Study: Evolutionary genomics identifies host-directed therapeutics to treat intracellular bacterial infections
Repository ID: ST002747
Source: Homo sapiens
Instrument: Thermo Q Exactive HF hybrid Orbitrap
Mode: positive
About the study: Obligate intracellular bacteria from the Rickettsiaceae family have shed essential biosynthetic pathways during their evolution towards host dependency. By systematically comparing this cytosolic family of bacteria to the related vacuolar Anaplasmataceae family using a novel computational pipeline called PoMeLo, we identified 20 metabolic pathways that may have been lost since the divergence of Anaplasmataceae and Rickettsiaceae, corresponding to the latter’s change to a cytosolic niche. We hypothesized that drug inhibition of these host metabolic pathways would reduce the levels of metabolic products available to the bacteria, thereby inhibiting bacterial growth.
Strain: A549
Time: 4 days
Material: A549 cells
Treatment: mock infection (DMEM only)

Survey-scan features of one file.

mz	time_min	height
494.2964	0.52	8.3e5
266.1727	0.52	7.5e5
402.2851	0.52	7.5e5
350.2540	0.52	7.4e5
324.2381	0.52	7.4e5
576.3697	0.53	6.8e6
404.2645	0.53	3.3e6
390.2488	0.53	2.4e6
392.2646	0.53	2.1e6
427.2806	0.53	1.7e6
360.2381	0.53	1.6e6
478.3016	0.53	1.6e6
464.2859	0.53	1.4e6
402.2492	0.53	1.3e6
424.2543	0.53	1.3e6
384.5820	0.53	1.3e6
476.2860	0.53	1.2e6
450.2702	0.53	1.2e6
374.2539	0.53	1.1e6
434.2752	0.53	1.1e6
418.2800	0.53	1.1e6
482.2965	0.53	1.1e6
336.2381	0.53	1.0e6
430.2802	0.53	9.2e5
432.2957	0.53	8.4e5
444.2957	0.53	8.0e5
499.2518	0.53	7.4e5
480.2808	0.53	7.4e5
448.2909	0.54	1.4e6
462.3067	0.54	1.3e6
388.2693	0.54	1.2e6
446.3116	0.54	1.1e6
459.2202	0.54	1.0e6
432.2597	0.54	9.9e5
460.2906	0.54	9.3e5
315.1781	0.54	9.3e5
401.1785	0.54	9.2e5
522.3281	0.54	7.6e5
350.2174	0.54	3.5e6
293.1959	0.54	3.3e6
384.2957	0.54	2.0e6
338.2537	0.54	1.0e6
367.2692	0.54	9.9e5
332.2431	0.54	9.6e5
310.2223	0.54	8.6e5
441.2098	0.54	7.9e5
322.1861	0.55	1.2e6
504.3170	0.55	7.3e5
408.2594	0.56	3.9e6
385.1835	0.56	2.1e6
466.3017	0.56	1.6e6
406.2440	0.56	1.5e6
443.2256	0.56	1.2e6
316.2482	0.56	1.2e6
450.3067	0.56	1.1e6
431.0951	0.56	1.0e6
237.0727	0.56	7.4e5
300.2897	0.57	2.3e6
641.4376	0.57	1.2e6
228.1960	0.57	6.5e6
438.3217	0.57	2.4e6
273.2536	0.57	8.1e5
250.1778	0.58	3.1e6
368.2644	0.59	9.0e5
369.1886	0.60	1.1e6
279.0935	0.61	2.9e6
754.4860	0.62	1.3e6
377.7463	0.62	1.1e6
713.4227	0.62	8.2e6
348.2019	0.62	6.7e6
357.2148	0.62	2.3e6
304.1757	0.63	2.1e6
332.2070	0.63	1.1e6
291.2168	0.64	3.4e6
308.2433	0.64	9.9e5
583.3777	0.65	1.1e6
343.2956	0.66	1.0e6
297.1334	0.67	1.4e6
447.2017	0.67	8.6e5
476.2649	0.67	1.3e6
448.2333	0.67	1.1e6
322.2588	0.68	9.9e5
460.2697	0.72	5.9e6
415.2117	0.72	2.5e6
432.2382	0.72	1.9e6
274.2741	0.72	1.2e6
516.3335	0.72	8.1e5
288.2897	0.72	2.3e6
437.1937	0.72	8.9e5
358.2952	0.73	8.5e5
453.1886	0.75	2.0e6
431.2067	0.75	1.9e6
448.2332	0.75	1.9e6
361.2536	0.75	8.0e5
721.5002	0.75	8.7e5
442.4007	0.77	1.0e7
363.2619	0.77	4.7e6
399.3333	0.77	1.9e6
323.2694	0.77	1.4e6
356.3636	0.77	1.1e6
385.3173	0.77	1.0e6
414.3697	0.77	9.0e5
337.1047	0.79	7.7e5
288.1959	0.80	9.4e5
307.2479	0.83	1.2e6
230.2480	0.83	3.6e6
316.2848	0.86	7.6e5
254.2480	0.89	1.1e6
370.2954	0.89	9.5e5
272.2585	0.89	7.3e5
468.3090	0.89	4.1e6
293.1354	0.96	2.9e6
380.2404	0.96	7.7e5
468.3092	0.98	4.5e6
298.2743	0.98	4.1e6
334.2954	0.98	1.3e6
280.2637	0.99	3.1e6
567.3650	1.00	1.7e6
316.3212	1.01	1.1e6
570.3198	1.01	9.2e5
452.2775	1.02	8.7e5
496.3037	1.03	5.6e6
528.2726	1.03	2.4e6
516.3066	1.04	1.1e6
304.2999	1.05	2.0e6
369.3477	1.07	8.3e5
372.3109	1.07	3.3e6
268.2636	1.08	9.7e5
568.3402	1.08	8.2e5
286.2741	1.08	7.5e5
422.3741	1.09	1.2e6
546.3197	1.10	1.7e6
526.2933	1.11	1.9e6
524.2990	1.12	8.1e5
544.3404	1.12	2.9e6
504.2725	1.14	2.3e6
384.3950	1.15	1.2e6
502.2932	1.15	7.3e6
520.3404	1.15	2.9e6
524.2752	1.15	1.3e6
300.2898	1.16	2.1e6
546.2574	1.16	7.2e5
358.2013	1.17	4.2e6
313.1435	1.17	2.1e6
335.1254	1.17	1.7e6
414.2641	1.17	7.9e5
480.2724	1.18	2.3e6
398.3267	1.19	2.5e6
482.3245	1.20	9.4e5
318.3004	1.21	7.3e6
596.3353	1.22	2.0e6
508.3404	1.22	7.9e5
538.4583	1.24	9.8e5
381.2977	1.24	9.0e5
399.2508	1.25	8.7e6
258.2793	1.25	2.0e6
500.3716	1.25	1.9e6
444.3088	1.25	1.7e6
554.2882	1.26	7.1e6
486.3559	1.26	2.2e6
286.2741	1.26	1.3e6
576.2701	1.26	1.1e6
520.3404	1.26	2.8e6
336.3109	1.29	8.1e5
308.2795	1.29	7.3e5
284.2949	1.30	9.6e6
340.2307	1.30	2.9e6
266.2844	1.30	1.2e6
291.2531	1.30	1.0e6
389.2689	1.31	1.2e6
548.3353	1.32	5.1e6
552.2703	1.32	3.9e6
321.1666	1.32	2.2e6
574.2521	1.32	2.0e6
408.2716	1.32	7.7e5
546.3561	1.34	1.3e6
252.2687	1.34	1.2e6
322.2718	1.35	2.0e6
518.3224	1.36	2.2e6
506.2884	1.36	1.9e6
270.1854	1.41	1.8e6
408.3238	1.41	1.0e6
556.3040	1.43	7.4e5
501.3260	1.46	3.1e6
603.4035	1.47	1.6e6
546.3532	1.48	5.1e6
633.4766	1.49	1.1e6
647.4926	1.49	1.5e6
632.4551	1.49	1.4e6
995.5685	1.49	9.7e5
592.3769	1.49	8.5e5
602.4339	1.49	7.8e5
675.5226	1.50	1.0e7
518.3214	1.50	6.0e6
546.3717	1.50	5.3e6
608.3710	1.50	5.1e6
547.3533	1.50	4.0e6
662.5102	1.50	3.8e6
529.3997	1.50	3.6e6
590.4248	1.50	3.4e6
